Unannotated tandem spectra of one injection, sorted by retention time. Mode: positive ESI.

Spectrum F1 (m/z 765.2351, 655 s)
389.2735 3
409.2899 2
417.2898 3
701.5162 3
702.2001 3
716.1994 4
716.5316 3
716.8713 6
717.2117 3
765.2347 100

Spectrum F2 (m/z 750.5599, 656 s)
115.0851 3
417.2911 3
431.3025 2
505.3715 3
701.5261 6
701.8585 11
702.1970 9
702.5286 6
702.8542 4
750.5609 100

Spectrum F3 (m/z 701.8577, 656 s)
313.2201 1
375.2613 2
409.2940 1
431.3065 2
433.3090 1
447.3177 2
460.3316 2
489.3562 1
496.3661 2
701.8578 100

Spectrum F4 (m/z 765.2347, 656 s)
447.3250 3
467.3408 2
468.3289 3
497.3522 4
518.3653 2
526.3711 4
679.4999 3
716.5331 2
717.5488 2
765.2354 100

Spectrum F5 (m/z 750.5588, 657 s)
438.3200 2
447.3187 3
562.4088 2
637.4482 2
701.5229 5
701.8591 5
702.1932 8
702.5338 4
702.8528 3
750.5588 100

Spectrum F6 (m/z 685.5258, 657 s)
380.2702 64
389.2765 79
409.2957 100
438.3166 54
447.3218 54
467.3415 50
496.3648 53
525.3864 69
563.4142 43
621.4590 54

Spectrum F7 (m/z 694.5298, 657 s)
175.1468 96
313.2249 80
375.2565 90
389.2759 100
431.3057 90
438.3178 84
489.3647 92
491.3521 98
518.3766 98
692.5122 80

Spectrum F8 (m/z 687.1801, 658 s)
380.2697 2
389.2768 1
438.3174 2
447.3227 3
467.3351 2
505.3654 2
563.4138 2
679.5067 2
685.4929 3
687.1802 100

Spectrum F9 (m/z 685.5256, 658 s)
380.2731 65
389.2762 75
409.2920 89
438.3146 78
447.3222 94
467.3406 82
467.8396 65
505.3683 100
563.4138 95
679.4979 63

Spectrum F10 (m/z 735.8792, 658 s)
447.3188 5
453.8198 5
467.8414 7
686.8419 13
687.1794 18
687.5145 21
687.8402 8
716.8704 4
733.5396 4
735.8798 100

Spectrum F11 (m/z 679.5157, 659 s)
380.2695 43
380.7712 61
389.2753 46
409.2946 54
438.3160 100
438.8185 50
447.3234 72
467.3375 71
496.3618 60
505.3673 41

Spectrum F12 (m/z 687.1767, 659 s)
389.2713 2
409.2891 1
438.3129 1
447.3181 3
496.3575 2
505.3640 2
563.4099 1
621.4541 2
679.4976 3
687.1768 100

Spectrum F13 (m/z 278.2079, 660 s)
105.0785 58
117.0791 64
155.0954 32
178.0900 29
191.0993 100
192.1044 37
204.1084 47
205.1141 57
218.1234 52
233.1470 71

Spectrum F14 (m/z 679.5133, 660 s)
186.1357 42
351.2469 68
380.2670 72
389.2759 65
409.2900 100
438.3129 60
438.8180 58
467.3369 66
467.8416 43
525.3823 41

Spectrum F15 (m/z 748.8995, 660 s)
117.0995 39
175.1443 34
409.2927 35
438.3101 42
504.3546 38
591.9227 37
701.5173 51
701.8530 100
702.1879 63
702.5250 57

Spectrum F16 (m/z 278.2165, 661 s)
105.0815 51
117.0831 43
155.1013 54
178.0957 43
179.1044 35
191.1045 100
204.1136 35
205.1219 56
218.1300 76
233.1542 55

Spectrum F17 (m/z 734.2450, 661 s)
438.3271 12
467.3454 13
482.3575 14
505.3835 13
511.3795 14
686.8633 100
687.1989 67
687.5325 77
687.8652 30
688.1953 14

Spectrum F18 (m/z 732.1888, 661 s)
409.3012 10
424.3143 9
438.3226 13
482.3614 13
511.3833 10
511.8845 12
686.8619 100
687.1943 86
687.5339 53
687.8672 20

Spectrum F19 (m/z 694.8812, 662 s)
373.2711 72
409.3104 56
438.3290 90
438.8272 53
460.3462 100
518.3934 65
518.8961 51
621.4707 76
675.0285 79
692.1781 76

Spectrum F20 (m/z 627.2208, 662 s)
193.0282 18
305.6907 19
355.0190 26
408.2988 16
417.3001 17
430.9805 17
525.8930 17
581.3984 22
605.4453 20
627.2243 100

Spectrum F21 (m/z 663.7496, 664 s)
158.9820 14
173.1148 12
335.2397 11
366.2644 12
395.2970 14
504.3599 15
526.8912 13
599.4488 12
657.4855 12
663.7511 100

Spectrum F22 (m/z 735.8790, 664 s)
409.2898 2
447.3209 2
482.3451 2
496.3578 2
686.8383 3
687.1788 4
687.5112 4
687.8441 2
733.5328 2
735.8790 100

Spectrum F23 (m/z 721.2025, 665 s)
89.0685 3
373.2619 4
438.3208 3
460.3270 5
467.3370 4
467.8299 4
505.3752 4
701.5333 3
701.8480 5
721.2027 100

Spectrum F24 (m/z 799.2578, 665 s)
133.0980 6
158.9764 9
519.8638 6
686.8453 7
687.1874 11
687.5190 7
750.5425 9
750.8854 10
751.2169 12
799.2576 100

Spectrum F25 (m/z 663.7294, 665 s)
117.1028 22
158.9749 19
226.9643 15
327.2482 20
380.2843 13
424.2943 24
439.3166 15
468.3223 17
540.3883 15
663.7300 100

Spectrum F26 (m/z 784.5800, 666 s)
366.2468 7
482.8572 6
525.3800 6
621.4588 8
721.2097 6
735.5403 21
735.8746 29
736.2138 15
736.5417 16
784.5795 100

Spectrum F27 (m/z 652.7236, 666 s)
157.1181 21
184.9880 25
257.1537 31
453.3180 23
493.3239 25
511.3515 28
570.3984 38
581.3948 23
649.4417 21
652.7208 100

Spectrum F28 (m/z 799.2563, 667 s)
374.7454 5
467.3347 6
687.1804 4
721.2018 5
735.8919 6
736.2057 4
750.5556 7
750.8860 11
751.5527 5
799.2546 100

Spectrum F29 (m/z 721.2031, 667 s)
175.1415 2
431.3028 2
460.3270 2
467.3389 2
489.3548 3
489.8588 2
525.3835 2
547.3937 2
679.5042 2
721.2021 100

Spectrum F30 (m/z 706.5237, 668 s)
117.0994 4
175.1461 4
342.2349 4
438.3169 4
467.3341 4
496.8621 4
686.8380 13
687.1757 15
687.5109 4
706.5244 100

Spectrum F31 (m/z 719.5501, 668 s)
331.2276 44
380.2689 71
402.2823 100
431.3120 47
433.3068 47
438.8165 43
460.3325 44
467.3422 48
491.3441 43
518.8759 45

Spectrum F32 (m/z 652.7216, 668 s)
216.1449 8
221.0238 7
364.2517 7
381.2640 8
463.3203 10
468.3229 12
482.3426 8
497.3949 8
629.4537 11
652.7238 100

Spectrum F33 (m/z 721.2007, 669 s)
117.1010 1
157.1159 1
375.2571 1
389.2758 1
409.2917 2
489.3525 2
518.3708 2
547.3928 1
621.4533 2
721.2017 100

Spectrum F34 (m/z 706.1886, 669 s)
380.2658 3
389.2773 5
409.2896 4
438.3100 5
447.3189 5
496.3582 4
563.4027 3
686.8402 4
687.1840 4
706.1899 100

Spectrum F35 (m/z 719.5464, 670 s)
371.2639 62
375.2576 73
389.2761 74
402.2821 98
431.3063 100
460.8403 56
467.3373 64
505.3610 97
518.3746 80
665.4822 60

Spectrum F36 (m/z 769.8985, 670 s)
157.1350 5
438.3143 5
706.1916 5
720.8607 10
721.2074 17
721.5384 19
721.8664 15
750.3102 5
750.5429 5
769.9027 100

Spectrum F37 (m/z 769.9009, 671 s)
388.2693 4
409.2953 7
475.3407 7
620.9597 5
720.8605 11
721.2023 8
721.5290 14
721.8624 5
722.2019 5
769.9012 100

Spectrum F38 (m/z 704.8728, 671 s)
117.0997 79
342.2375 72
389.2711 95
409.2916 91
438.3129 74
447.3174 77
467.3359 91
563.4139 85
679.4972 100
701.8503 96

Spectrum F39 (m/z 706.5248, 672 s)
351.2481 2
380.2672 3
389.2757 2
438.3155 3
447.3213 3
467.3392 2
467.8410 2
496.3633 2
563.4094 2
706.5251 100

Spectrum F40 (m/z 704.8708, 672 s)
380.2702 65
389.2744 77
409.2904 84
438.3131 100
438.8212 58
447.3191 99
496.3588 72
505.3647 60
554.9053 56
563.4110 90

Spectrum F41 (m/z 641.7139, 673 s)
178.0826 20
216.1504 19
371.2619 23
373.2529 18
403.2724 17
445.6564 18
467.3277 22
511.3739 17
599.4395 18
641.7162 100

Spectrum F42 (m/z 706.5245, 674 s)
380.2708 2
389.2728 2
409.2899 3
438.3139 2
438.8142 2
447.3213 3
467.3375 2
505.3633 2
554.4025 2
706.5244 100

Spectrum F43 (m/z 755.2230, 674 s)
453.8094 6
467.8388 7
706.1883 15
706.5220 24
706.8577 26
707.1945 12
707.5247 5
735.5468 7
735.8679 7
755.2217 100

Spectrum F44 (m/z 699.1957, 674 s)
342.2372 65
380.2683 39
389.2744 57
409.2888 63
409.7913 34
438.3089 81
447.3218 100
467.3315 44
496.3598 54
525.3796 40

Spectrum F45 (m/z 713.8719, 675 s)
373.2583 88
409.2902 76
431.8071 72
438.3101 99
467.3376 73
496.3626 77
505.3631 100
687.5119 73
711.2553 88
711.5093 75

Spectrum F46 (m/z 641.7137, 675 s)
186.1518 20
299.2090 21
315.2115 28
410.2846 20
418.2801 21
489.8451 27
512.8522 26
533.3712 22
639.4357 28
641.7072 100

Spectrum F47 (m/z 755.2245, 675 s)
424.3006 3
447.3191 4
511.3673 4
554.3969 4
706.1891 17
706.5202 19
706.8569 15
707.1894 10
738.5520 4
755.2254 100

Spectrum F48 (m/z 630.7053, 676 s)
90.9845 26
158.9760 32
221.0163 21
240.9321 18
449.9911 19
476.3955 17
562.3954 17
605.4941 16
612.4587 21
630.7018 100

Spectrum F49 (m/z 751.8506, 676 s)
380.2664 15
419.2827 11
424.2970 15
540.3885 12
563.4082 12
706.1863 83
706.5222 100
706.8553 70
707.1871 56
750.2051 14

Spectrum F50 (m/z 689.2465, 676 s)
117.0981 13
177.1259 13
186.1381 15
195.1600 18
430.3064 16
686.8383 65
687.1756 100
687.2887 19
687.5042 56
689.2488 85

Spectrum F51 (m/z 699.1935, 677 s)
157.1324 40
389.2750 44
409.2928 77
438.3124 100
438.8102 50
447.3189 50
496.3575 67
505.3679 54
525.3773 74
554.4018 55

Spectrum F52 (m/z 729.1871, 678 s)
706.1819 100
706.5236 96
706.8574 95
706.9722 11
707.1915 35
707.5302 24
725.5303 18
725.7571 8
725.8588 8
726.5327 9

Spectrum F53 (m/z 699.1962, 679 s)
313.2182 56
380.2686 66
389.2744 57
438.3154 86
438.8154 46
447.3226 69
467.3379 100
496.3594 72
563.4190 44
583.9295 42

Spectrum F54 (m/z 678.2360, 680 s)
99.0909 21
267.8518 14
333.2146 14
337.2330 14
467.3354 15
482.8409 17
570.9037 15
663.9796 17
675.4777 17
678.2376 100

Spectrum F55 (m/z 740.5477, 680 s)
402.2898 4
438.8122 4
460.3282 6
489.3485 5
518.3741 4
518.8684 4
720.8658 5
721.1934 5
737.0134 5
740.5463 100

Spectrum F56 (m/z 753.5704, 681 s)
337.2305 17
409.7909 15
424.2916 14
453.3172 18
511.3665 14
569.4243 14
706.1874 89
706.5220 100
706.8530 79
707.1876 45

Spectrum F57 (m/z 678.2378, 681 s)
89.0642 16
374.2498 15
424.2773 15
425.5025 15
621.4462 17
638.1240 19
670.2723 19
674.7007 17
674.9951 20
678.2394 100

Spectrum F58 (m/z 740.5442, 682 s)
215.1565 2
313.2144 2
402.2747 3
431.3086 3
438.3058 3
518.3784 2
547.3833 3
699.9951 2
737.5352 3
740.5464 100

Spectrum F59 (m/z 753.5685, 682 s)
395.2698 30
424.2959 31
447.3228 35
482.3444 26
706.1843 100
706.5189 82
706.8544 100
707.1907 37
707.5182 25
737.5457 25

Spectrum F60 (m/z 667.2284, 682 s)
158.9754 16
197.1304 17
338.2180 18
374.2627 16
431.3030 17
497.3446 19
637.4431 14
651.4626 14
663.9733 16
667.2307 100

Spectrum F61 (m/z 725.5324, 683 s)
322.2251 5
380.2624 8
389.2731 9
689.2454 6
706.1799 29
706.5202 24
706.8472 14
707.1941 7
721.8693 10
725.5313 100

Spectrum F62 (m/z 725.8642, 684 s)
117.0993 4
273.1992 4
371.2582 4
409.2926 5
563.4035 4
679.4884 4
706.1752 10
706.5120 18
706.8485 10
725.8660 100

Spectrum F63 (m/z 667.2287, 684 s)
158.1021 15
158.9739 10
193.0194 10
352.2452 9
439.2734 9
459.3259 10
552.9504 9
562.8958 9
662.9543 10
667.2222 100

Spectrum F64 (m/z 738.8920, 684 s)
215.1568 56
373.2606 42
375.2557 67
402.2809 49
489.3499 46
496.3550 51
525.8697 43
563.4047 44
736.5356 50
736.7850 100

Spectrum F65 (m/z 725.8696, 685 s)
117.1005 3
409.2876 4
438.3046 4
447.3209 3
467.3328 3
467.8366 5
706.1880 10
706.5192 7
706.8510 8
725.8704 100

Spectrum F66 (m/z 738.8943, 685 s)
117.0992 59
373.2572 69
380.2612 61
431.3011 75
438.3122 88
467.3361 70
489.3568 70
736.7851 100
737.0244 61
737.2780 78

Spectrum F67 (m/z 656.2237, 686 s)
108.0969 14
144.0888 13
373.7620 12
453.3275 16
475.8271 12
489.9974 12
497.3430 14
502.3520 12
619.4400 13
656.2235 100

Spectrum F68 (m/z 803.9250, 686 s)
99.0903 7
417.2954 7
439.8047 9
681.4763 7
713.6390 7
754.5657 7
755.2193 15
755.5680 9
755.9019 9
803.9264 100

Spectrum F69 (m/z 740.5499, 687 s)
117.0994 2
175.1459 2
380.7646 2
431.3038 2
433.3068 2
438.3171 3
467.3341 2
518.3685 3
665.4843 2
740.5506 100

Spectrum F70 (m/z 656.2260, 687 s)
134.1111 19
255.0758 23
315.2109 22
359.2371 19
461.8265 26
532.3215 18
569.4162 29
641.7023 18
653.4535 19
656.2288 100

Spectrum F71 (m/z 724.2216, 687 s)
117.0997 64
186.1343 64
215.1556 68
380.2717 79
389.2762 56
409.2936 77
438.3154 84
496.3519 100
496.8634 64
505.3717 75

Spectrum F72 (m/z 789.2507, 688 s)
388.2646 6
447.3202 6
467.3320 9
496.3531 6
503.3478 5
561.3932 6
740.2153 22
740.5482 22
740.8848 16
789.2531 100

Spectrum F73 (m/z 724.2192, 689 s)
380.2677 58
389.2759 47
409.2917 99
438.3143 67
447.3184 49
467.3361 100
467.8406 73
496.3578 47
505.3650 76
525.3807 58

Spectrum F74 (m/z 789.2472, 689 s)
359.2375 9
446.3076 13
475.3304 14
725.5403 19
725.8801 19
740.2151 9
740.5468 45
740.8825 28
741.2176 12
789.2465 100

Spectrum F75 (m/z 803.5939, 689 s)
273.2017 9
526.3703 10
527.3788 10
621.4553 10
642.4623 12
692.0028 10
725.5342 25
755.8887 12
765.7228 11
803.5914 100

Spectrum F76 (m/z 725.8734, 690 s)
215.1623 2
389.2758 2
409.2904 2
438.3161 3
496.3594 2
525.3863 2
563.4084 2
621.4584 2
679.4987 2
725.8735 100

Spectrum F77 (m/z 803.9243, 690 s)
172.1089 11
177.1263 15
381.2557 17
506.3681 13
555.8953 13
725.5496 17
739.5209 12
755.2466 12
770.5552 9
803.9226 100

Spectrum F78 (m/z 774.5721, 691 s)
496.3598 10
540.3931 11
651.4612 10
725.5430 28
725.8770 34
726.2037 44
726.5295 26
726.8745 9
727.2102 10
774.5727 100

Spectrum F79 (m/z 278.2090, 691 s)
117.0803 41
155.0964 33
178.0898 33
179.0982 49
191.0983 100
204.1063 30
205.1136 50
218.1245 58
233.1472 43
278.2093 28

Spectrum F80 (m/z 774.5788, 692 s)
395.2721 9
438.3107 9
679.5032 6
725.5320 20
725.8712 21
726.2100 43
726.5441 13
726.8668 9
755.2128 7
774.5778 100

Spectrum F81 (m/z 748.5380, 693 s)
186.1401 11
548.3893 14
715.2733 12
725.5370 95
725.8720 100
726.2091 81
726.5339 24
726.8719 16
744.8843 17
746.2201 14

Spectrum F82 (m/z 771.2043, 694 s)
157.1193 12
380.2642 13
453.3251 15
467.3345 14
525.8788 12
725.5397 79
725.8721 100
726.2037 70
726.5405 31
726.8732 31

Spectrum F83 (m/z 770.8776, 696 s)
117.0991 17
424.8058 20
438.3195 18
453.3243 20
725.5444 85
725.6317 16
725.8807 100
726.2117 65
726.5452 24
726.8760 23

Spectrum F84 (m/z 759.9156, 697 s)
109.0366 8
403.2914 11
495.8733 8
631.7662 8
706.8691 8
725.7734 8
740.2341 19
740.5680 10
743.5659 8
759.9156 100

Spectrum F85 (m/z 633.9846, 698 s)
108.1059 42
158.9819 39
305.1795 35
389.2680 36
402.3074 36
419.3011 54
491.3539 45
491.8476 34
554.4235 51
633.9812 100

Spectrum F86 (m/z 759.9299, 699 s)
115.0859 6
402.3042 9
409.3084 9
460.3426 11
491.3698 7
554.4299 6
605.9594 7
740.2581 9
740.5649 10
759.9247 100

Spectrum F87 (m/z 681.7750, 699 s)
436.6690 24
467.3674 36
468.3478 34
564.9344 24
607.4727 43
641.7072 27
642.4982 35
677.4699 25
679.9404 23
681.7753 100

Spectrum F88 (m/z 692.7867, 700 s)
150.1155 14
249.1408 14
402.3103 14
455.3641 15
489.3734 14
642.0145 19
659.5209 14
678.5259 15
690.5273 14
692.7825 100

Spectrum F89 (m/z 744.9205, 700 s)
409.3001 8
496.3751 8
698.5415 8
725.5695 39
725.9004 31
726.0618 7
726.2380 13
726.5824 17
738.5844 7
744.9196 100

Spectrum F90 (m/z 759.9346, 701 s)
117.1020 3
237.1877 3
373.2774 4
402.3084 4
409.3068 4
467.3570 4
467.8522 3
489.3741 4
518.3877 4
759.9322 100

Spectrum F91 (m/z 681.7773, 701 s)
129.0888 14
291.3019 14
299.2270 14
389.2988 17
446.6668 15
459.8677 15
512.8727 22
643.4810 21
664.4517 14
681.7828 100

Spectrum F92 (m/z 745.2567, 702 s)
157.1202 7
175.1517 9
244.1919 8
438.3341 8
467.8648 8
621.4892 7
725.5667 24
725.9069 23
726.2429 9
745.2537 100

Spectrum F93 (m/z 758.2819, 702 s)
117.1049 43
306.2222 37
322.2438 40
375.2749 53
402.3135 40
433.3209 45
438.3333 100
496.3737 35
518.9001 37
755.9083 42

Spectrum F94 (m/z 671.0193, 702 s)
87.0577 33
336.2393 45
468.8469 50
497.3955 43
533.4055 53
548.4285 55
664.4927 41
668.4762 70
669.2209 35
671.0170 100

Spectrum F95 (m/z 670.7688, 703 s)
90.9897 13
329.2463 12
342.2577 12
359.2569 13
425.9860 12
445.3325 13
504.3758 12
583.4481 11
669.2542 13
670.7655 100

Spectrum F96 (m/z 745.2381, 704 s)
117.1015 5
342.2438 4
389.2833 4
409.2970 4
438.3231 8
496.3636 5
505.3746 4
725.8804 5
737.5668 4
745.2388 100

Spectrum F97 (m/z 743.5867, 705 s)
380.2807 70
389.2870 53
409.2997 100
467.3453 69
467.8510 57
554.9097 49
574.4344 49
740.2452 84
740.5638 72
740.8737 63

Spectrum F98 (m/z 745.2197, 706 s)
313.2155 3
322.2274 3
409.2844 5
447.3205 3
467.3374 3
496.3566 5
505.3550 3
525.3868 3
554.3979 3
745.2196 100

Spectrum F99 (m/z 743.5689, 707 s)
380.2653 65
389.2769 58
409.2845 100
438.3102 60
438.8181 84
467.3369 74
525.8925 87
563.4097 80
679.5042 64
737.5428 71

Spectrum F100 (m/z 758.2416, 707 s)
115.0845 84
208.1453 85
266.1935 80
371.2609 98
433.2966 100
447.3150 81
489.3464 100
496.8583 81
518.3686 83
554.3995 81

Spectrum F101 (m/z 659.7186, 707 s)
90.8942 15
148.9917 23
205.0585 15
330.2271 15
431.3119 14
499.3528 14
540.8752 15
562.9070 15
657.2304 17
659.7194 100

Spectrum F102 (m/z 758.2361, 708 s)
117.0961 69
313.2153 67
373.2503 54
375.2446 61
380.2788 62
402.2773 77
431.2977 100
447.3127 61
460.3213 76
547.3879 69

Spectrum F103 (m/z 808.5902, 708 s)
409.2901 10
417.2799 12
503.8631 11
662.4749 11
759.5549 12
759.8872 34
760.2200 30
760.5659 11
803.9196 10
808.5869 100

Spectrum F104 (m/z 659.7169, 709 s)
157.1299 16
238.8376 17
255.0725 16
496.9021 16
561.9247 15
584.9164 16
618.9274 18
645.0286 15
657.4476 16
659.7160 100

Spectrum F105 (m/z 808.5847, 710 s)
424.3159 9
620.4547 13
744.8616 12
745.1980 11
759.5563 26
759.8901 21
760.2172 13
761.2163 13
763.7579 8
808.5831 100

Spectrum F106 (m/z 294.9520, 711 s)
115.9721 94
117.9662 100
119.9612 16
133.9798 16
135.9917 17
158.9743 31
184.0393 16
211.9595 16
229.9660 20
247.9807 18

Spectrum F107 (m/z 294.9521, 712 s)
107.0604 13
115.9709 90
117.9669 100
119.9633 18
121.1103 11
133.9818 15
158.9729 21
172.0931 18
180.1494 11
211.9526 18

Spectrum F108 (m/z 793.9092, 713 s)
303.1923 8
395.2705 9
482.8290 7
744.8727 8
745.2090 30
745.5397 26
745.8715 19
746.2158 13
746.5430 9
793.9086 100

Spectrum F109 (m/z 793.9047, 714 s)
467.8317 6
720.0154 5
737.5352 5
744.8722 22
745.2055 28
745.5406 34
745.8729 11
746.2037 6
787.6749 6
793.9058 100

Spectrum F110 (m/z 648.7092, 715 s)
321.2166 13
343.2336 16
373.2485 12
401.9285 12
474.8740 12
569.4034 14
644.1037 14
645.4565 16
646.1032 13
648.7100 100

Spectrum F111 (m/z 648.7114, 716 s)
209.1315 10
274.9971 10
276.9984 9
374.2458 12
405.2597 14
449.9668 9
490.3401 9
525.3669 13
554.3815 9
648.7048 100

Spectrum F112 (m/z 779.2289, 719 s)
262.2035 8
342.2411 9
402.2757 9
431.7975 8
446.3013 9
460.3235 9
489.8587 9
576.4174 21
666.9777 9
779.2305 100

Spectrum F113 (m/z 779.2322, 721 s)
179.1287 6
344.2414 9
374.2448 5
380.2616 7
409.2810 7
460.3178 7
518.3591 8
554.4047 10
730.2026 6
779.2310 100

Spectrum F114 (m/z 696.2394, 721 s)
175.1483 15
342.2325 14
380.2528 16
402.2754 17
430.2989 14
454.2954 15
534.8593 19
547.4006 15
561.3772 16
696.2434 100

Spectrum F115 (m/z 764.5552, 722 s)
351.2345 8
467.8225 9
525.3727 7
583.4300 7
737.5358 13
744.8740 11
745.2105 12
745.5322 7
745.8725 7
764.5548 100

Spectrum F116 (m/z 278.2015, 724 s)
91.0602 33
105.0758 64
117.0760 82
155.0928 47
179.0936 48
191.0944 100
203.0952 40
205.1106 62
218.1180 72
233.1418 64

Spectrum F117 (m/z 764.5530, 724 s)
371.2547 5
380.7648 5
389.2649 6
438.3062 10
554.3902 8
555.3871 5
622.4539 7
744.8633 10
745.2059 7
764.5494 100

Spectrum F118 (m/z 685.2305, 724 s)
158.9683 13
343.2303 14
410.2633 13
473.8501 13
488.0054 16
489.3238 16
511.3695 14
663.6358 13
668.6046 14
685.2305 100

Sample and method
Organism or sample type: Mus musculus
MS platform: maXis
Material: feces
Treatment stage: Post-treatment
Method: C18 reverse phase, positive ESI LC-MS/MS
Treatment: drinking water only (control)
Time: day after treatment: d8
